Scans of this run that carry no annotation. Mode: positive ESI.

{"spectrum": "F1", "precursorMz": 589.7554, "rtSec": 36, "peaks": [[83.0499, 869], [126.0567, 1653], [131.0836, 952], [138.0553, 10000], [168.0637, 1036], [186.0790, 3501], [204.0880, 9214], [215.1382, 1344], [240.0755, 924], [266.0735, 952], [329.1881, 1737], [366.1381, 2800], [369.3513, 1036], [427.9990, 1149], [448.2400, 2913], [449.2277, 980], [460.5037, 924], [509.2382, 1569]]}

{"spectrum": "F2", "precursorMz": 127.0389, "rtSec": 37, "peaks": [[81.0136, 697], [82.0624, 617], [84.9596, 6675], [85.9498, 938], [120.9464, 509], [120.9802, 643], [127.0391, 10000]]}

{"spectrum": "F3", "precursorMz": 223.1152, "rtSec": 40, "peaks": [[117.0570, 277], [119.0715, 1938], [120.0776, 620], [121.0884, 144], [130.0678, 246], [131.0490, 410], [143.0738, 651], [145.0597, 159], [148.1110, 220], [149.0198, 154], [156.0189, 138], [158.0961, 1057], [159.0995, 185], [172.9536, 195], [176.1070, 10000], [177.1116, 1492], [178.1145, 149], [190.9679, 292]]}

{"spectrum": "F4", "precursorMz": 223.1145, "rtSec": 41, "peaks": [[105.0736, 210], [107.0512, 260], [113.9640, 117], [117.0660, 167], [118.0608, 142], [119.0714, 698], [120.0826, 409], [121.0830, 157], [129.0696, 174], [131.0472, 171], [142.9178, 181], [143.0759, 420], [158.0968, 1434], [159.1019, 160], [159.9686, 139], [176.1072, 10000], [177.1121, 1146], [178.1101, 128]]}

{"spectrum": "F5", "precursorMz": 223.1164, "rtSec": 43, "peaks": [[117.0553, 327], [118.0640, 646], [119.0729, 1042], [121.0719, 111], [128.0611, 115], [130.0644, 208], [131.0482, 251], [141.0701, 119], [148.1122, 170], [158.0958, 1871], [159.1008, 387], [169.1055, 128], [176.1074, 10000], [177.1120, 1654], [178.0988, 115], [178.1197, 187], [221.1130, 115], [223.1139, 476]]}

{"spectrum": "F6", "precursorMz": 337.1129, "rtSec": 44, "peaks": [[84.0838, 1454], [120.0484, 1629], [120.0802, 1745], [135.0687, 2908], [145.0308, 1571], [174.0918, 1454], [180.1777, 1977], [186.0975, 1512], [187.1403, 2268], [192.0992, 10000], [195.0248, 1919], [214.1372, 1396], [277.2234, 1977], [293.9263, 1687], [294.2325, 1512], [320.8755, 1977], [335.0794, 2035], [335.1469, 1862]]}

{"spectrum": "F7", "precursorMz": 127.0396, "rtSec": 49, "peaks": [[84.9586, 10000], [98.9772, 2091], [100.0436, 948], [108.0425, 784], [114.0055, 1046], [127.0385, 8955]]}

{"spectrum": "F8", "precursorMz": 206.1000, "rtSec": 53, "peaks": [[105.0370, 462], [115.0565, 1168], [117.0523, 526], [117.1187, 359], [118.0652, 2683], [132.0771, 436], [142.0634, 745], [144.0800, 1874], [146.0599, 4929], [147.0629, 552], [159.0882, 809], [169.9921, 424], [171.1535, 398], [178.9993, 359], [188.0704, 10000], [189.0749, 757], [192.9839, 436], [201.0042, 488]]}

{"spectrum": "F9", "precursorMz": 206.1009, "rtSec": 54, "peaks": [[117.0546, 170], [118.0637, 779], [119.0698, 158], [132.0780, 282], [142.0638, 272], [143.0725, 656], [144.0802, 1104], [145.0854, 105], [146.0602, 3999], [147.0636, 588], [148.0674, 130], [155.0609, 182], [159.0911, 455], [160.0745, 139], [170.0589, 446], [188.0714, 10000], [189.0744, 1454], [195.0208, 124]]}

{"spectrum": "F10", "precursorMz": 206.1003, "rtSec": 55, "peaks": [[115.0543, 245], [117.0551, 190], [118.0645, 668], [130.0651, 137], [132.0810, 337], [142.0632, 149], [143.0725, 430], [144.0805, 895], [146.0596, 2761], [147.0644, 227], [159.0944, 370], [160.0936, 220], [170.0591, 465], [171.0660, 129], [188.0708, 10000], [189.0743, 1555], [206.1008, 227]]}

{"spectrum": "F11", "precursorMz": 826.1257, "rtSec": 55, "peaks": [[188.0651, 3245], [203.0539, 2576], [205.0980, 2474], [225.1604, 970], [232.9293, 936], [393.9753, 1237], [475.9907, 1070], [479.2218, 1070], [480.7367, 1672], [538.9564, 936], [540.0070, 1003], [541.0661, 1070], [546.0303, 936], [567.6322, 1405], [601.9321, 1037], [622.0275, 10000], [623.0325, 2040], [684.9893, 1171]]}

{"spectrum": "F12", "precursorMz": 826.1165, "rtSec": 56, "peaks": [[146.0582, 739], [188.0717, 1766], [205.0975, 5425], [206.1035, 1370], [352.9242, 612], [364.0789, 991], [441.9354, 594], [475.9866, 576], [477.9853, 775], [526.1042, 594], [538.0258, 667], [548.4837, 793], [574.9973, 1081], [576.0045, 558], [621.9510, 703], [622.0310, 10000], [623.0334, 2612], [643.9975, 594]]}

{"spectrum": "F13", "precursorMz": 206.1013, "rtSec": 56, "peaks": [[115.0544, 276], [117.0564, 194], [118.0653, 1289], [130.0635, 235], [132.0804, 734], [142.0632, 303], [143.0742, 381], [144.0794, 940], [146.0600, 3975], [147.0633, 331], [159.0912, 967], [160.0755, 123], [170.0616, 381], [188.0706, 10000], [189.0735, 1434]]}

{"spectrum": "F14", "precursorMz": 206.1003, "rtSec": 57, "peaks": [[115.0542, 114], [118.0644, 931], [132.0809, 456], [142.0663, 238], [143.0726, 273], [144.0800, 891], [145.0822, 141], [146.0603, 3347], [147.0653, 315], [159.0914, 745], [160.0977, 114], [170.0593, 482], [188.0708, 10000], [189.0750, 1975], [206.1042, 203]]}

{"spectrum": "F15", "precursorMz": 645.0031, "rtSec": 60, "peaks": [[216.9011, 4908], [248.8302, 4529], [259.9615, 4719], [270.9819, 5284], [278.8056, 6039], [407.4671, 6039], [423.3954, 4719], [453.8346, 8307], [470.8916, 4529], [472.0065, 4908], [515.1365, 5850], [518.9301, 5663], [530.2248, 5474], [541.1540, 8117], [541.2563, 5095], [564.6907, 4529], [623.0416, 5850], [645.0074, 10000]]}

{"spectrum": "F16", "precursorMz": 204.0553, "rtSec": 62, "peaks": [[115.0559, 511], [117.0564, 667], [118.0645, 1666], [119.0872, 555], [130.0621, 489], [132.0787, 1689], [143.0693, 778], [144.0305, 422], [144.0827, 2556], [146.0595, 5820], [147.0606, 778], [159.0927, 511], [170.0640, 1466], [188.0705, 10000]]}

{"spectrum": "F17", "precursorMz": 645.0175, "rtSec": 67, "peaks": [[204.0872, 1953], [216.9079, 3829], [303.1826, 2500], [314.0690, 2344], [314.9903, 2344], [364.8598, 2188], [387.9273, 2110], [391.9333, 2422], [397.8606, 2578], [426.9055, 2500], [426.9554, 2422], [449.2348, 3047], [464.1612, 2266], [481.1795, 2578], [532.4022, 2734], [553.8915, 2110], [559.7886, 2500], [645.0080, 10000]]}

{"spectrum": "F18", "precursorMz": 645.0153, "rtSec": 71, "peaks": [[167.0303, 2411], [259.1314, 2500], [288.1113, 3037], [323.8468, 3214], [333.7866, 2679], [411.6746, 2768], [419.4428, 2768], [430.6685, 2321], [463.4583, 2500], [492.7613, 2590], [501.5914, 3214], [526.4722, 2946], [542.1249, 2858], [542.9373, 2946], [563.5632, 2858], [575.3212, 2768], [587.6497, 2500], [645.0074, 10000]]}

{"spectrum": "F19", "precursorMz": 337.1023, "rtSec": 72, "peaks": [[120.0810, 685], [133.0795, 303], [135.0658, 303], [192.1041, 1133], [223.9797, 422], [225.0139, 316], [232.0201, 316], [256.8832, 382], [277.0921, 356], [294.1178, 422], [306.0248, 395], [311.0753, 369], [312.9458, 316], [313.1028, 382], [331.2143, 356], [332.2019, 461], [335.1683, 342], [337.1058, 10000]]}

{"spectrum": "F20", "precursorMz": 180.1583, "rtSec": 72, "peaks": [[88.9663, 1086], [107.0295, 1542], [109.0749, 10000], [123.0439, 1029], [135.0912, 1257], [139.9624, 1886], [158.0023, 1315], [174.9831, 1486], [180.1575, 9884]]}

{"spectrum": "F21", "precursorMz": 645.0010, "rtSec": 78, "peaks": [[186.0817, 6576], [204.0763, 5526], [219.0152, 9474], [331.3799, 7368], [381.9801, 5789], [439.1173, 5789], [458.9235, 8155], [465.3701, 8947], [491.2786, 6576], [495.9595, 5789], [535.4191, 7629], [539.1149, 5789], [543.1569, 5526], [567.6300, 10000], [596.9352, 6316], [598.7031, 6316], [604.9316, 7368], [641.9824, 6576]]}

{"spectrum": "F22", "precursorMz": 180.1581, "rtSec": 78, "peaks": [[81.9751, 1312], [109.0753, 6152], [137.0294, 1131], [147.0954, 1041], [156.9687, 815], [158.9716, 950], [178.0386, 1041], [180.1601, 10000]]}

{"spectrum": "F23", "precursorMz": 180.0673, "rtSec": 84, "peaks": [[77.0373, 1058], [84.9613, 1106], [85.0177, 1106], [105.0308, 10000], [109.0576, 1154], [109.0739, 4039], [123.0471, 1154], [137.9258, 2019], [155.9727, 1010], [157.9842, 1827], [158.1084, 1587], [165.0620, 1347], [168.0152, 1347], [169.0110, 1491], [180.0659, 1539]]}

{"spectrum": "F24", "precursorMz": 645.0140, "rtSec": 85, "peaks": [[189.0390, 3876], [232.9252, 4123], [276.0579, 4123], [279.9902, 5000], [297.0094, 3375], [333.2179, 3375], [365.0364, 4123], [370.9559, 3250], [408.9716, 2999], [411.2828, 3250], [496.8274, 3624], [508.0382, 3375], [509.8788, 3500], [540.8305, 3998], [542.6116, 3125], [549.8701, 3500], [580.0721, 3250], [645.0059, 10000]]}

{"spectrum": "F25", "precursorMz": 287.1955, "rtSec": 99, "peaks": [[75.0218, 662], [86.0584, 1450], [121.0629, 662], [142.1225, 10000], [143.1249, 2749], [188.0525, 1043], [205.9641, 764], [219.0086, 712], [223.0133, 636], [238.1545, 636], [241.9324, 738], [246.9382, 865], [246.9979, 814], [256.0207, 712], [266.9147, 636], [281.0787, 636], [283.9070, 636], [287.1958, 1628]]}

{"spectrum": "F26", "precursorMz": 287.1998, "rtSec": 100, "peaks": [[97.9897, 888], [100.0739, 855], [113.0613, 921], [142.1229, 10000], [143.1222, 3289], [144.1293, 1481], [164.0759, 822], [196.9267, 1053], [226.0099, 1053], [235.0934, 822], [237.0261, 855], [253.8495, 1382], [258.9095, 921], [261.0854, 822], [263.9993, 888], [265.0742, 1184], [282.7350, 954], [285.1774, 1908]]}

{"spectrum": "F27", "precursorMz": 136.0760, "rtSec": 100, "peaks": [[88.9548, 690], [105.0350, 1305], [106.0343, 844], [125.0372, 665], [136.0742, 10000]]}

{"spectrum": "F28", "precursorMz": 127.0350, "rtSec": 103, "peaks": [[81.0537, 1152], [84.9590, 3596], [102.9695, 1265], [105.0700, 646], [120.9788, 1995], [127.0387, 10000]]}

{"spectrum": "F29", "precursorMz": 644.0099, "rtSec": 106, "peaks": [[98.0549, 734], [187.1124, 734], [231.0958, 678], [277.9457, 1017], [296.8801, 876], [351.8499, 763], [368.0504, 706], [447.8633, 847], [461.9714, 1187], [462.9492, 763], [527.0182, 961], [531.9177, 904], [533.9321, 734], [535.4835, 904], [543.7142, 763], [550.6910, 989], [622.0228, 932], [644.0104, 10000]]}

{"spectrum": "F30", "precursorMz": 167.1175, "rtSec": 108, "peaks": [[84.9592, 10000], [99.0492, 643], [102.9682, 2866], [105.0334, 1462], [120.9832, 555], [123.0904, 1989], [124.0860, 906], [125.9841, 1871], [126.9293, 614], [130.0053, 468], [142.9752, 1111], [143.9958, 1550], [144.9845, 818], [149.0927, 673], [151.0354, 497], [162.0069, 1375]]}

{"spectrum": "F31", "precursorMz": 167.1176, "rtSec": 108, "peaks": [[84.9596, 10000], [102.9672, 1714], [116.9683, 621], [117.9694, 715], [120.9805, 508], [123.0221, 301], [123.0925, 753], [125.0788, 603], [125.9839, 772], [134.0206, 508], [143.9984, 2993], [149.1065, 715], [151.9948, 621], [162.0090, 1356], [165.0067, 565], [167.1194, 3108]]}

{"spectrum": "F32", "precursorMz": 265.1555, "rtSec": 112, "peaks": [[89.1092, 668], [145.0265, 975], [146.9907, 891], [149.0598, 641], [161.0662, 780], [166.0908, 1923], [176.9978, 836], [177.0556, 10000], [190.9506, 585], [198.9502, 1115], [216.0215, 1115], [219.0479, 641], [237.0249, 975], [244.1713, 1058], [246.0764, 668], [261.0628, 641], [261.9686, 780], [265.1581, 8721]]}

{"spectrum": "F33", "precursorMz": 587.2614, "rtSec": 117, "peaks": [[75.0405, 2091], [98.0587, 749], [116.0680, 1014], [126.0546, 4883], [138.0532, 2028], [168.0652, 1388], [186.0777, 4961], [203.1021, 1654], [204.0869, 10000], [205.0921, 1046], [231.0974, 1622], [274.0891, 1482], [344.1831, 2527], [366.1388, 2839], [367.1443, 764], [459.2455, 4509], [512.1976, 873], [585.3192, 1436]]}

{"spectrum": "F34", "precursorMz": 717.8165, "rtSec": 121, "peaks": [[126.0353, 816], [126.0563, 2576], [138.0550, 7910], [139.0598, 1786], [144.0673, 1582], [168.0661, 2654], [186.0765, 2296], [204.0851, 6455], [205.0950, 969], [233.1316, 1582], [366.1391, 10000], [367.1418, 1709], [502.5521, 842], [555.8068, 1122], [573.4474, 842], [577.0357, 867], [638.2883, 816], [704.3563, 1505]]}

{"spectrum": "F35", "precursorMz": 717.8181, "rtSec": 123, "peaks": [[126.0567, 2242], [138.0549, 5015], [139.0561, 794], [140.0646, 627], [144.0633, 891], [168.0665, 5781], [186.0773, 807], [197.1247, 1086], [204.0872, 7578], [205.0898, 1323], [274.1124, 613], [342.0278, 905], [366.1407, 10000], [367.1454, 1810], [461.2368, 780], [572.6410, 682], [589.2988, 1978], [704.3553, 878]]}

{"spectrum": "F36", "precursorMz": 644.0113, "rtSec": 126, "peaks": [[204.0942, 718], [237.1247, 694], [257.1545, 1077], [276.0650, 670], [290.0014, 1028], [294.1495, 814], [314.1574, 1077], [369.0657, 670], [433.0324, 1100], [437.8178, 789], [456.9254, 1005], [477.4556, 789], [531.7809, 742], [536.9581, 861], [566.3305, 718], [577.7147, 742], [637.0640, 861], [644.0092, 10000]]}

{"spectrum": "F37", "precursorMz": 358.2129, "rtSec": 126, "peaks": [[126.0500, 651], [127.0569, 1158], [142.1232, 10000], [143.1283, 905], [156.0740, 841], [160.9277, 508], [165.1049, 460], [211.0198, 571], [218.0374, 492], [224.9450, 508], [225.1249, 667], [241.1738, 571], [317.2040, 873], [345.1941, 508], [349.2147, 619], [349.3702, 635], [352.1954, 857], [358.2136, 2396]]}

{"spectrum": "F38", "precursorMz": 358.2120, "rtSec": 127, "peaks": [[142.1224, 10000], [154.9789, 686], [156.0783, 2333], [157.0872, 667], [195.1151, 902], [225.1240, 1039], [265.1093, 647], [267.1617, 1059], [269.2582, 667], [269.9021, 686], [274.1729, 2294], [277.1460, 706], [294.1813, 1843], [312.2035, 823], [336.9910, 686], [350.8198, 823], [352.2017, 1177], [353.2063, 1118]]}

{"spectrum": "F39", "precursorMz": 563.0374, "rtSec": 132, "peaks": [[138.0520, 961], [142.1219, 961], [213.2506, 1074], [271.0316, 2062], [276.1919, 847], [293.0112, 10000], [294.0197, 2854], [296.0115, 819], [322.1859, 1017], [350.9822, 847], [376.9736, 1102], [383.9741, 847], [412.9600, 876], [423.0667, 876], [451.4459, 876], [484.2015, 1243], [484.9469, 876], [560.2679, 904]]}

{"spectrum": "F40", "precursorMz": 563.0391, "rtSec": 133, "peaks": [[88.0399, 430], [104.0448, 376], [143.0810, 365], [156.0094, 558], [179.8997, 365], [266.1179, 365], [271.0323, 1138], [282.0908, 344], [293.0132, 10000], [294.0176, 1589], [295.0105, 1053], [302.0180, 344], [311.0252, 526], [326.9895, 387], [345.0043, 387], [357.0124, 397], [363.0203, 462], [530.3752, 462]]}

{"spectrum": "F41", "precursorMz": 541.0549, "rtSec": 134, "peaks": [[80.9452, 585], [108.0442, 1094], [134.0946, 490], [156.0106, 6152], [271.0322, 10000], [272.0385, 2678], [315.9532, 623], [345.0040, 1094], [354.9231, 528], [356.9106, 623], [361.9979, 547], [386.0409, 528], [403.6706, 585], [418.0287, 773], [421.8848, 604], [456.0387, 604], [470.7194, 490], [493.1254, 717]]}

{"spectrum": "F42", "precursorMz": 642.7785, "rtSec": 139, "peaks": [[126.0512, 2422], [144.0672, 2266], [150.0513, 2812], [186.0750, 10000], [187.0765, 2500], [204.0868, 7812], [205.0920, 3203], [244.1198, 2578], [289.1726, 2578], [302.1850, 4062], [339.1736, 3438], [348.0894, 2344], [376.9998, 2500], [405.2640, 2656], [410.2672, 2969], [487.2764, 2891], [517.2958, 2422], [622.0306, 3281]]}

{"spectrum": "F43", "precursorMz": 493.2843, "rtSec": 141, "peaks": [[116.0718, 1051], [169.1315, 1205], [198.1559, 897], [214.1917, 1307], [227.0030, 948], [250.1358, 692], [265.0821, 718], [279.1453, 692], [314.0702, 846], [337.1466, 692], [348.1216, 1641], [366.9494, 692], [372.7006, 692], [386.0186, 718], [390.9917, 974], [419.1994, 692], [449.2418, 846], [493.2823, 10000]]}

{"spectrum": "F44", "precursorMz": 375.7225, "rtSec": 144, "peaks": [[110.0688, 8604], [120.0823, 3335], [141.8735, 3658], [156.0670, 4841], [167.1186, 3335], [186.1266, 6344], [194.1177, 10000], [198.0166, 3765], [221.1500, 3549], [227.0443, 3119], [259.9725, 3658], [262.1566, 3335], [267.0559, 3228], [276.0894, 3549], [322.0936, 3658], [331.2093, 3119], [366.1526, 3658], [371.2280, 3442]]}

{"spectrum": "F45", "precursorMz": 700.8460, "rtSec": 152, "peaks": [[126.0498, 1364], [138.0548, 4773], [139.0536, 1331], [168.0622, 4124], [186.0778, 2727], [199.1081, 1201], [204.0865, 5293], [294.1765, 1266], [366.1374, 10000], [367.1425, 2013], [387.0095, 1428], [444.2497, 6265], [492.5017, 1331], [517.5785, 1169], [520.3460, 1266], [574.2245, 1201], [644.0106, 2435], [670.4061, 1591]]}

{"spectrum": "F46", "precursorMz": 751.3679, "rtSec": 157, "peaks": [[96.0449, 740], [126.0543, 1133], [138.0550, 6738], [139.0585, 1103], [144.0647, 1752], [168.0659, 3730], [181.0962, 801], [186.0780, 1375], [199.1087, 846], [204.0866, 7144], [294.1784, 1813], [366.1367, 10000], [367.1476, 1571], [510.2937, 725], [545.2946, 4229], [589.3139, 967], [589.8159, 1178], [670.3354, 1103]]}

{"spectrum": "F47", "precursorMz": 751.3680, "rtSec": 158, "peaks": [[126.0554, 977], [138.0548, 3611], [168.0663, 4397], [181.0963, 671], [186.0773, 1676], [199.1067, 804], [204.0863, 4785], [205.0912, 632], [294.1773, 646], [312.1943, 565], [366.1389, 10000], [367.1408, 2169], [427.2347, 599], [545.2904, 2050], [546.2925, 551], [670.3423, 1107], [670.8492, 575], [751.3742, 757]]}

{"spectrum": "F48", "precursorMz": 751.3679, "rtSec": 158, "peaks": [[126.0537, 532], [138.0542, 3528], [144.0639, 696], [168.0668, 2549], [169.0679, 547], [181.0978, 1107], [186.0757, 944], [204.0862, 5337], [294.1802, 1306], [329.1839, 504], [347.1982, 532], [366.1393, 10000], [367.1422, 1476], [427.2303, 554], [545.2913, 2086], [546.2984, 773], [670.3368, 1384], [670.8527, 696]]}

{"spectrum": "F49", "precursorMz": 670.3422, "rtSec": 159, "peaks": [[126.0569, 2289], [138.0546, 2462], [168.0599, 970], [181.1025, 1144], [186.0769, 2637], [204.0865, 10000], [205.0896, 945], [278.8743, 895], [366.1375, 945], [389.1522, 920], [479.0299, 1144], [515.6061, 920], [519.0812, 895], [545.2863, 1965], [622.0327, 1318], [624.0260, 1144], [655.8093, 920], [663.2853, 895]]}

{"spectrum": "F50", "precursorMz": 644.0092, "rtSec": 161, "peaks": [[126.0526, 861], [186.0836, 828], [219.0264, 894], [310.9675, 1093], [329.1467, 3013], [333.2180, 927], [372.3222, 1292], [425.0384, 861], [462.0458, 894], [463.9578, 1490], [506.8366, 1324], [509.0977, 1225], [520.4967, 1060], [528.8516, 1093], [541.4252, 1027], [553.8602, 994], [561.7816, 927], [644.0059, 10000]]}

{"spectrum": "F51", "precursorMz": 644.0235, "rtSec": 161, "peaks": [[119.0894, 5740], [186.0733, 7441], [195.0824, 5740], [243.0457, 6167], [281.0830, 5956], [328.0147, 6593], [360.9471, 6593], [365.9495, 10000], [446.1368, 6593], [466.5492, 8932], [469.5023, 7868], [471.0349, 5956], [503.0320, 8294], [510.1227, 7441], [512.0220, 6167], [526.0430, 5956], [551.6442, 5956], [640.0144, 6167]]}

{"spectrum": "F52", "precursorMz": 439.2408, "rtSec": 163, "peaks": [[119.0491, 1491], [129.1376, 702], [147.0444, 8598], [148.0498, 643], [201.0596, 1564], [204.1019, 7543], [205.1060, 1082], [256.0598, 643], [274.1954, 907], [275.1738, 2003], [292.2030, 10000], [293.2049, 3042], [294.2074, 818], [296.1105, 1140], [318.1885, 892], [323.0970, 1228], [367.1504, 658], [439.2445, 5614]]}

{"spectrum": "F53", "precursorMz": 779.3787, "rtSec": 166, "peaks": [[126.0535, 816], [138.0564, 2866], [142.1223, 1946], [144.0687, 1067], [168.0687, 1046], [186.0788, 1088], [204.0874, 5273], [289.0775, 795], [366.1406, 10000], [367.1429, 1946], [545.2954, 1653], [563.7254, 753], [614.5959, 774], [634.0494, 795], [652.1608, 816], [699.4117, 795], [705.2259, 1067], [731.2648, 1004]]}

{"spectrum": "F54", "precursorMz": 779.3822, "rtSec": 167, "peaks": [[138.0528, 4761], [142.1233, 1138], [168.0643, 3677], [186.0779, 2883], [204.0844, 5264], [255.2067, 1746], [347.0866, 1005], [366.1392, 10000], [367.1413, 1085], [426.2354, 1005], [438.2561, 1058], [461.2345, 1217], [511.8404, 847], [545.3011, 4102], [546.3190, 979], [555.6286, 926], [667.1437, 1428], [744.2932, 1508]]}

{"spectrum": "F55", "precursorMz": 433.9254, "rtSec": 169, "peaks": [[119.0499, 1798], [146.1656, 564], [147.0441, 10000], [169.0103, 433], [183.1490, 446], [199.0589, 472], [204.1035, 4841], [213.0451, 459], [221.1294, 499], [272.2019, 499], [274.1830, 512], [275.1713, 1221], [292.2034, 4463], [321.1776, 446], [324.9822, 472], [347.1566, 512], [396.1075, 512], [421.2110, 643]]}

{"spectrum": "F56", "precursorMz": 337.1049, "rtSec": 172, "peaks": [[128.1045, 348], [132.0993, 428], [169.0637, 321], [176.1048, 1954], [183.0842, 375], [228.1463, 402], [230.0035, 375], [236.0649, 616], [292.9798, 348], [297.9774, 442], [311.2013, 335], [325.0735, 361], [328.6747, 482], [331.2256, 509], [334.4015, 388], [335.0302, 402], [335.1875, 696], [337.1060, 10000]]}

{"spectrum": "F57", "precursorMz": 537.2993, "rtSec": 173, "peaks": [[136.9294, 3133], [147.0454, 6364], [165.0819, 2727], [171.1476, 4344], [172.1299, 2727], [204.1033, 10000], [223.0324, 3233], [285.1487, 2828], [352.8718, 2929], [355.9122, 3334], [391.2669, 3737], [398.1501, 2727], [438.0829, 4042], [440.4251, 2727], [475.8532, 3941], [520.1185, 3636], [532.4763, 4445], [534.1539, 2929]]}

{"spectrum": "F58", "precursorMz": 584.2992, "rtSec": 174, "peaks": [[147.0435, 7500], [164.1041, 1801], [165.1102, 1210], [173.0534, 1183], [200.1299, 1317], [204.1040, 3333], [205.1071, 1183], [273.1666, 1210], [275.1787, 1317], [327.1665, 1398], [367.2074, 1156], [384.2286, 1963], [438.2467, 1613], [519.5400, 1022], [530.2700, 8843], [531.2798, 1210], [549.2761, 1075], [584.3044, 10000]]}

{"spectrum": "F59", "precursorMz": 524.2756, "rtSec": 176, "peaks": [[119.0544, 480], [128.1083, 1307], [145.0297, 995], [146.0332, 528], [147.0393, 684], [177.0551, 3740], [178.0532, 659], [204.1042, 1211], [234.1124, 648], [265.1563, 420], [305.1946, 540], [348.2240, 1715], [353.1605, 468], [378.2379, 731], [387.1322, 480], [441.2050, 935], [468.0161, 432], [524.2752, 10000]]}

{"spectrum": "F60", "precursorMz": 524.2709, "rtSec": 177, "peaks": [[128.1072, 3030], [145.0273, 1699], [147.0453, 1602], [177.0559, 9531], [211.1476, 1158], [251.1516, 985], [263.1451, 936], [275.1760, 1059], [292.1214, 1010], [348.2343, 1084], [378.2462, 1281], [425.9481, 1331], [436.9266, 961], [441.2047, 2142], [443.7415, 1084], [521.1591, 1428], [522.1580, 1207], [524.2735, 10000]]}

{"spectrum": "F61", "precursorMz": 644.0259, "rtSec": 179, "peaks": [[157.1406, 5780], [164.1018, 7029], [192.0837, 5158], [198.1225, 4689], [275.1728, 5311], [373.8700, 5311], [391.0926, 5311], [400.9038, 5311], [433.9623, 4842], [441.3748, 5158], [464.0724, 4842], [483.0381, 4842], [526.9034, 6407], [555.6710, 5938], [576.7906, 5469], [582.0129, 10000], [604.3021, 5000], [642.1538, 4531]]}

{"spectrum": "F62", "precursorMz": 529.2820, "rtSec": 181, "peaks": [[119.0534, 368], [147.0443, 7910], [148.0495, 659], [201.0547, 1191], [204.1030, 9990], [218.1166, 1869], [275.1735, 1326], [323.1027, 1191], [355.1197, 542], [356.1271, 552], [394.9622, 378], [405.7105, 387], [421.2131, 4211], [422.1695, 600], [422.2226, 930], [439.1178, 406], [499.1327, 562], [529.2819, 10000]]}

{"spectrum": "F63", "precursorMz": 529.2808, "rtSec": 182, "peaks": [[112.1119, 249], [119.0487, 743], [147.0436, 5513], [148.0462, 445], [201.0460, 357], [204.1019, 6450], [205.1081, 587], [218.1171, 1375], [219.1190, 235], [258.1489, 347], [275.1771, 1829], [323.0981, 220], [421.2102, 3374], [422.1658, 230], [422.2123, 656], [423.2236, 455], [496.2687, 249], [529.2822, 10000]]}

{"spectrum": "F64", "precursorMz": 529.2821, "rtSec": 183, "peaks": [[112.1112, 364], [119.0515, 272], [147.0442, 4141], [148.0471, 508], [201.0587, 328], [204.1025, 6289], [205.1059, 775], [218.1201, 1514], [219.1172, 344], [275.1758, 2294], [276.1782, 621], [323.0946, 718], [355.1323, 441], [421.2151, 4480], [422.2126, 1523], [423.2206, 349], [499.1215, 293], [529.2803, 10000]]}

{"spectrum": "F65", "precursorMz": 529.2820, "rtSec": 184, "peaks": [[119.0503, 266], [147.0441, 3950], [148.0461, 271], [166.0678, 251], [177.0505, 240], [204.1030, 4880], [205.1074, 392], [218.1172, 981], [219.1213, 355], [275.1744, 1227], [339.1049, 271], [398.0657, 282], [421.2126, 2349], [422.2133, 835], [423.2203, 303], [460.2508, 261], [527.0525, 230], [529.2822, 10000]]}

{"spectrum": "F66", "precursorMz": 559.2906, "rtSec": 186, "peaks": [[120.0674, 660], [145.0339, 881], [147.0441, 1725], [177.0541, 3430], [177.0783, 807], [201.0855, 881], [234.1138, 3210], [235.1112, 1027], [248.1245, 1211], [275.1702, 624], [411.0215, 624], [451.2255, 3726], [452.2264, 954], [462.5128, 660], [476.5237, 917], [493.5724, 734], [548.1535, 697], [559.2896, 10000]]}

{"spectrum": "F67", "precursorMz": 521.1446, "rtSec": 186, "peaks": [[84.0411, 332], [117.0321, 615], [133.1068, 400], [145.0262, 2292], [146.0301, 351], [156.0992, 283], [163.1391, 322], [177.0554, 10000], [178.0580, 1337], [301.1177, 800], [325.9567, 312], [337.2041, 312], [345.1191, 1014], [346.1034, 400], [361.3527, 468], [380.3995, 302], [441.2015, 381], [500.2525, 322]]}

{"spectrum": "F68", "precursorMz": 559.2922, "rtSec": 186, "peaks": [[145.0357, 1293], [147.0436, 1504], [177.0564, 1820], [204.1005, 1847], [215.1421, 923], [232.1372, 897], [234.1117, 1320], [373.0439, 1267], [383.3553, 950], [397.1359, 1003], [401.2914, 923], [451.2201, 3376], [451.9227, 976], [461.1096, 976], [464.2804, 897], [515.0131, 976], [557.7918, 897], [559.2927, 10000]]}

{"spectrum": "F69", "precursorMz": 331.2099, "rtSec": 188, "peaks": [[119.0886, 728], [147.0549, 883], [149.0589, 1377], [166.0746, 701], [195.1573, 961], [204.0570, 701], [208.0974, 779], [219.0467, 961], [238.1113, 1143], [267.1009, 1039], [269.0668, 1481], [280.1551, 857], [295.9114, 728], [297.1246, 883], [301.1265, 1039], [320.1322, 987], [329.1945, 1663], [331.2105, 10000]]}

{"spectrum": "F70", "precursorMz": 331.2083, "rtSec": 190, "peaks": [[124.1122, 705], [143.0114, 652], [147.0452, 705], [149.0578, 992], [181.0505, 1018], [183.1181, 731], [241.1071, 731], [265.0269, 652], [267.1744, 652], [280.0246, 652], [285.0538, 862], [295.9838, 652], [301.1566, 940], [313.1457, 966], [318.0083, 940], [326.9479, 783], [329.1937, 1488], [331.2083, 10000]]}

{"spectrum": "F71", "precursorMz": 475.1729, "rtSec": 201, "peaks": [[75.0570, 494], [76.0187, 479], [123.0941, 509], [151.0388, 479], [211.1288, 584], [212.1307, 674], [227.1230, 494], [229.1005, 419], [240.1282, 688], [241.1025, 479], [271.1380, 1018], [281.0905, 464], [284.1110, 748], [299.1390, 10000], [300.1420, 1692], [409.8965, 479], [461.1468, 449], [475.1696, 2335]]}

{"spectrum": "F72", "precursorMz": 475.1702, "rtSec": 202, "peaks": [[211.1218, 487], [211.2105, 223], [212.0961, 205], [212.1294, 505], [225.1057, 211], [238.1144, 223], [239.1107, 252], [240.1277, 311], [254.1179, 217], [269.1389, 235], [271.1482, 904], [282.1117, 293], [299.1401, 10000], [300.1457, 2148], [351.1721, 235], [375.0876, 229], [434.9741, 229], [475.1710, 4536]]}

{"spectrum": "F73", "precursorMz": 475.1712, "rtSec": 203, "peaks": [[84.0836, 243], [172.0455, 280], [211.1186, 295], [212.1304, 568], [225.1057, 391], [226.1035, 251], [231.0790, 251], [235.9655, 288], [241.1301, 251], [254.9975, 258], [257.1327, 494], [271.1469, 1033], [299.0843, 295], [299.1392, 10000], [300.1447, 1726], [365.0527, 251], [433.1433, 243], [475.1689, 2338]]}

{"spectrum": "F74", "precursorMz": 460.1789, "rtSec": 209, "peaks": [[110.1024, 2201], [117.0342, 2075], [129.0997, 1949], [177.0522, 4968], [236.9995, 2201], [254.0283, 1636], [255.0130, 2327], [258.9435, 1824], [281.0664, 1698], [282.0998, 1636], [313.1630, 1887], [330.0893, 1887], [361.0562, 1698], [372.1550, 1761], [386.6680, 1949], [431.1438, 3081], [448.1405, 1761], [460.1816, 10000]]}

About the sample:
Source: Homo sapiens
MS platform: impact
Method: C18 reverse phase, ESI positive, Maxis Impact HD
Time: day 6
Clinical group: healthy
Material: feces
Extract: ethanol-water (9:1)
Dataset: Malawi Legume Study
